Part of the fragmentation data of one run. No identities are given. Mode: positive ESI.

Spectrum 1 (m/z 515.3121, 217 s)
459.247 / 100
104.107 / 35
313.273 / 25
146.982 / 23
460.251 / 10
478.328 / 6
415.223 / 4
184.074 / 3
314.278 / 3

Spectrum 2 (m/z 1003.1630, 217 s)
496.339 / 100
518.321 / 81
104.107 / 34
184.074 / 33
497.342 / 29
459.248 / 28
519.324 / 22
991.669 / 14
992.671 / 10
478.327 / 7
460.250 / 7
993.672 / 6
520.328 / 5
498.347 / 5

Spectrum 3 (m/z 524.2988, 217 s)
184.074 / 100
104.106 / 15
478.328 / 10
496.337 / 9
185.077 / 7
496.232 / 6
256.026 / 5
282.005 / 4
314.028 / 4
258.007 / 4
313.278 / 4
86.098 / 4
124.999 / 4
479.331 / 3

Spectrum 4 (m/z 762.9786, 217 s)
104.107 / 100
184.073 / 53
459.248 / 32
518.319 / 27
515.311 / 26
478.328 / 15
762.978 / 14
515.814 / 12
496.338 / 10
519.322 / 8
105.108 / 8
313.273 / 7
516.320 / 6
460.250 / 6

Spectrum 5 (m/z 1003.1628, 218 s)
496.338 / 100
518.320 / 84
104.107 / 38
184.074 / 38
459.249 / 32
497.341 / 25
519.323 / 22
991.673 / 16
460.248 / 9
992.668 / 8
520.326 / 6
498.345 / 6
479.330 / 5
478.326 / 5

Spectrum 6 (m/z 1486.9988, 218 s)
496.339 / 100
991.670 / 56
497.342 / 31
992.670 / 28
184.074 / 14
104.107 / 11
993.677 / 9
498.344 / 7
599.439 / 4
478.329 / 3

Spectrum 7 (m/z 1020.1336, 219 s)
184.074 / 100
496.338 / 90
104.107 / 42
522.354 / 32
497.343 / 29
478.329 / 11
523.358 / 11
1017.681 / 9
498.347 / 9
518.323 / 6
185.077 / 6
552.260 / 6
1020.131 / 5
520.327 / 5

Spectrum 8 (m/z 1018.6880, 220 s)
184.074 / 100
496.338 / 46
522.355 / 28
497.343 / 14
523.355 / 11
104.107 / 9
518.322 / 7
1018.684 / 6
185.078 / 5
519.322 / 4
459.246 / 4
478.329 / 4
544.337 / 3
460.246 / 3

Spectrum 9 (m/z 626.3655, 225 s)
623.030 / 100
624.037 / 52
292.298 / 35
541.005 / 19
534.316 / 17
165.090 / 14
286.069 / 12
293.303 / 9
476.990 / 9
622.019 / 9
393.973 / 8
247.932 / 8
207.007 / 8
310.313 / 8

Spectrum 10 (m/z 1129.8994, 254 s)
359.295 / 100
360.298 / 21
341.284 / 13
323.274 / 4
195.138 / 4
177.165 / 3
149.132 / 3

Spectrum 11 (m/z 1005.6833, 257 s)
524.370 / 100
184.074 / 32
525.374 / 29
104.107 / 15
546.352 / 11
506.356 / 9
526.377 / 6
185.078 / 3
487.282 / 3

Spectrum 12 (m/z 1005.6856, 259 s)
524.370 / 100
184.073 / 43
104.108 / 29
525.373 / 25
546.350 / 12
506.359 / 12
526.378 / 7
487.278 / 7
547.357 / 3

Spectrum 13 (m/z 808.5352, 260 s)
546.351 / 100
487.280 / 93
104.107 / 71
547.356 / 45
184.075 / 28
488.281 / 26
146.982 / 24
548.353 / 14
627.528 / 12
751.542 / 10
806.016 / 10
806.530 / 9
164.996 / 9
489.292 / 8

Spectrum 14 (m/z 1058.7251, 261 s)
524.371 / 100
546.351 / 78
525.372 / 32
184.073 / 31
104.107 / 29
547.357 / 25
487.277 / 22
1047.739 / 14
1048.731 / 10
506.360 / 7
488.285 / 6
524.296 / 5
1047.626 / 4
526.370 / 4

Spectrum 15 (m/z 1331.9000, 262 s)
546.352 / 100
104.107 / 37
487.280 / 28
1069.716 / 22
547.356 / 17
524.368 / 13
1070.715 / 12
488.286 / 10
184.074 / 9
1071.718 / 9
810.593 / 8
538.379 / 7
1329.383 / 6
548.358 / 5

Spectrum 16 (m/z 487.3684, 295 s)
487.365 / 100
197.083 / 7
113.059 / 6
146.079 / 6
146.053 / 5
286.193 / 5
245.074 / 5
183.060 / 5
154.060 / 4
184.072 / 4
314.174 / 4
469.362 / 4
188.109 / 4
339.217 / 4

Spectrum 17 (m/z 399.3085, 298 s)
399.306 / 100
184.072 / 12
195.004 / 11
217.108 / 10
264.269 / 10
107.086 / 9
339.221 / 8
115.972 / 7
328.160 / 7
262.256 / 7
376.213 / 7
102.926 / 7
148.962 / 7
137.137 / 7

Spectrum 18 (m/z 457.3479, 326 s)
457.350 / 100
85.030 / 9
149.097 / 7
189.134 / 6
137.128 / 5
144.103 / 5
165.088 / 5
125.105 / 4
140.067 / 4
188.074 / 4
189.085 / 4
329.254 / 4
109.103 / 4
123.086 / 4

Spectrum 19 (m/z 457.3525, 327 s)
457.350 / 100
85.026 / 17
203.106 / 12
213.132 / 10
105.070 / 8
188.065 / 8
100.073 / 8
118.035 / 8
141.068 / 8
179.069 / 8
262.140 / 7
109.103 / 7
129.069 / 7
149.092 / 7

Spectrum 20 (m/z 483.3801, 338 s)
483.379 / 100
321.278 / 10
453.370 / 9
152.141 / 5
349.204 / 5
187.039 / 5
223.059 / 5
183.084 / 5
190.157 / 5
471.341 / 5
123.110 / 5
169.193 / 5
189.161 / 5
191.111 / 4

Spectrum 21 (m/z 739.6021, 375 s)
381.296 / 100
382.299 / 29
184.074 / 25
186.078 / 9
185.075 / 8
146.986 / 5
111.113 / 4
383.308 / 4
533.515 / 3
197.039 / 3

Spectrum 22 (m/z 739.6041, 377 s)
381.297 / 100
184.073 / 31
382.302 / 29
383.298 / 11
185.077 / 6
379.251 / 5
737.507 / 5
279.260 / 4
239.240 / 4
737.614 / 4
186.077 / 4
381.177 / 4
187.083 / 3
102.036 / 3

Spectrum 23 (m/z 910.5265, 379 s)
305.979 / 100
910.519 / 24
306.979 / 17
549.259 / 12
307.983 / 11
631.313 / 10
206.031 / 10
247.885 / 10
306.042 / 9
289.997 / 9
141.130 / 9
782.549 / 9
809.647 / 9
791.654 / 8

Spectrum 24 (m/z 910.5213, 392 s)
305.982 / 100
307.979 / 23
910.522 / 17
306.982 / 17
246.908 / 13
626.264 / 11
184.073 / 10
305.947 / 10
209.136 / 10
606.566 / 10
534.127 / 9
605.554 / 9
81.071 / 8
443.259 / 8

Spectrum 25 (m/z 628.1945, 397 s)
355.069 / 100
299.061 / 63
225.044 / 52
223.064 / 50
285.010 / 48
356.071 / 34
359.030 / 28
300.061 / 23
357.067 / 19
371.103 / 17
266.999 / 16
281.050 / 13
167.057 / 12
224.067 / 12

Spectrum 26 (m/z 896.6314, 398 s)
554.512 / 100
572.523 / 69
282.280 / 42
555.517 / 41
300.290 / 27
573.524 / 24
556.520 / 22
536.506 / 15
264.266 / 12
272.260 / 11
283.287 / 10
265.252 / 9
253.268 / 8
537.508 / 8

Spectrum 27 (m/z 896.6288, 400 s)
554.514 / 100
572.523 / 51
555.518 / 43
282.278 / 30
264.268 / 23
300.290 / 22
537.508 / 16
536.506 / 15
573.525 / 13
556.526 / 11
272.254 / 11
283.283 / 11
574.531 / 11
301.292 / 10

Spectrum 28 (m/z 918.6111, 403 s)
918.611 / 100
89.064 / 11
554.372 / 9
229.165 / 8
159.111 / 8
183.073 / 8
313.275 / 8
425.332 / 8
233.173 / 8
415.212 / 8

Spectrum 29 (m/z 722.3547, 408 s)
722.358 / 100
540.508 / 10
184.075 / 10
292.302 / 8
541.499 / 7
119.083 / 7
561.275 / 6
282.280 / 6
283.275 / 6
518.476 / 5
109.103 / 5
272.259 / 5
567.863 / 5
186.082 / 4

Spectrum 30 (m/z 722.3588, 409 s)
722.360 / 100
184.072 / 23
185.079 / 22
540.489 / 15
282.275 / 11
120.086 / 11
720.630 / 9
157.121 / 8
167.094 / 8
405.306 / 8
588.324 / 7
293.309 / 7
305.181 / 7
467.307 / 7

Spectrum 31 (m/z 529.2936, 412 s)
142.939 / 100
144.936 / 10
237.162 / 10
149.135 / 9
352.195 / 8
147.118 / 8
216.140 / 8

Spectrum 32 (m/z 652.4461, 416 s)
218.155 / 100
435.299 / 98
436.303 / 39
264.267 / 22
219.158 / 19
252.269 / 9
437.305 / 7
282.275 / 7
265.276 / 5
417.243 / 5
178.123 / 4
266.280 / 4
634.644 / 4
267.271 / 4

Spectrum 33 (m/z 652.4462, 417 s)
218.155 / 100
435.300 / 87
436.303 / 31
219.157 / 21
264.269 / 12
437.308 / 6
282.280 / 6
252.268 / 5
278.287 / 4
265.272 / 3
634.631 / 3

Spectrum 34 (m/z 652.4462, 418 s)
218.155 / 100
264.267 / 81
435.298 / 64
436.303 / 35
219.161 / 23
266.286 / 14
236.243 / 12
254.289 / 12
283.281 / 12
292.302 / 12
250.255 / 11
265.269 / 10
632.632 / 10
209.141 / 9

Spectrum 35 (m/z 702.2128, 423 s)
355.070 / 100
299.063 / 91
359.028 / 54
223.065 / 48
356.069 / 46
285.012 / 34
225.045 / 34
360.028 / 29
371.101 / 28
429.086 / 28
167.057 / 25
361.027 / 22
281.053 / 22
303.021 / 21

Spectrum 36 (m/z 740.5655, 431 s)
740.560 / 100
184.081 / 12
560.503 / 8
351.231 / 7
317.253 / 7
737.540 / 6
505.253 / 6
133.102 / 6
166.918 / 5
738.537 / 4

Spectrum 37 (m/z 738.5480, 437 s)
738.548 / 100
185.080 / 6
484.325 / 4
672.615 / 4
283.278 / 4
724.970 / 4
117.091 / 3
208.132 / 3
184.071 / 3
579.497 / 3
735.531 / 3
339.989 / 3
164.922 / 3
554.516 / 3

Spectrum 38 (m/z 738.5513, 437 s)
738.549 / 100
184.074 / 7
484.322 / 6
122.063 / 4
117.096 / 3
576.493 / 3
489.414 / 3
513.316 / 3
117.077 / 3
123.082 / 3
735.409 / 3
435.223 / 2
485.336 / 2
555.492 / 2

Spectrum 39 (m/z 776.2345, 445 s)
355.071 / 100
299.062 / 73
359.028 / 45
223.063 / 29
371.101 / 27
356.072 / 25
285.012 / 23
357.064 / 23
184.074 / 20
429.087 / 20
167.057 / 17
225.047 / 17
360.027 / 16
224.065 / 14

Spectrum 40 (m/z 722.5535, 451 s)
722.553 / 100
184.074 / 17
539.526 / 14
272.259 / 10
81.073 / 9
516.913 / 8
292.299 / 8
266.244 / 8
135.106 / 8
649.287 / 7
137.090 / 7
273.259 / 6
538.508 / 6
203.180 / 6

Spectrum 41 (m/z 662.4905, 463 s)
594.505 / 100
595.508 / 27
421.272 / 13
596.510 / 12
576.432 / 12
264.272 / 10
351.235 / 10
90.978 / 9
594.398 / 8
309.274 / 7
362.256 / 7
250.246 / 6
251.259 / 6
659.555 / 6

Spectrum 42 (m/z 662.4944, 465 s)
594.508 / 100
595.511 / 33
250.255 / 25
175.124 / 13
594.433 / 10
264.265 / 10
610.356 / 9
518.341 / 9
90.976 / 8
340.282 / 8
616.479 / 8
659.572 / 8
645.475 / 8
164.116 / 8

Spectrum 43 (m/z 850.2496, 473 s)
355.069 / 100
359.029 / 79
299.064 / 64
429.090 / 50
371.100 / 48
281.054 / 37
356.069 / 36
373.082 / 36
223.064 / 32
341.018 / 31
303.022 / 27
445.124 / 27
285.012 / 26
357.068 / 25

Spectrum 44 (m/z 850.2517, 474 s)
355.071 / 100
299.061 / 46
356.072 / 42
359.029 / 41
371.100 / 37
429.090 / 22
373.086 / 19
285.011 / 18
303.021 / 18
223.063 / 17
341.020 / 16
361.029 / 15
300.065 / 15
360.032 / 15

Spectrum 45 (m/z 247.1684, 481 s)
124.087 / 100
148.090 / 42
165.114 / 19
107.060 / 15
108.058 / 5
125.089 / 5
189.113 / 4
123.069 / 4
109.075 / 3
123.091 / 3
136.081 / 3

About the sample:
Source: Mus musculus
Mass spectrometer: impact
Study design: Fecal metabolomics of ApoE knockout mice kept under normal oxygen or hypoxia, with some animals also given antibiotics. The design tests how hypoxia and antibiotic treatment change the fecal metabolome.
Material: feces
Genotype: ApoE knockout
Dataset: ApoE-Knockout Mice Hypoxia Antibiotics
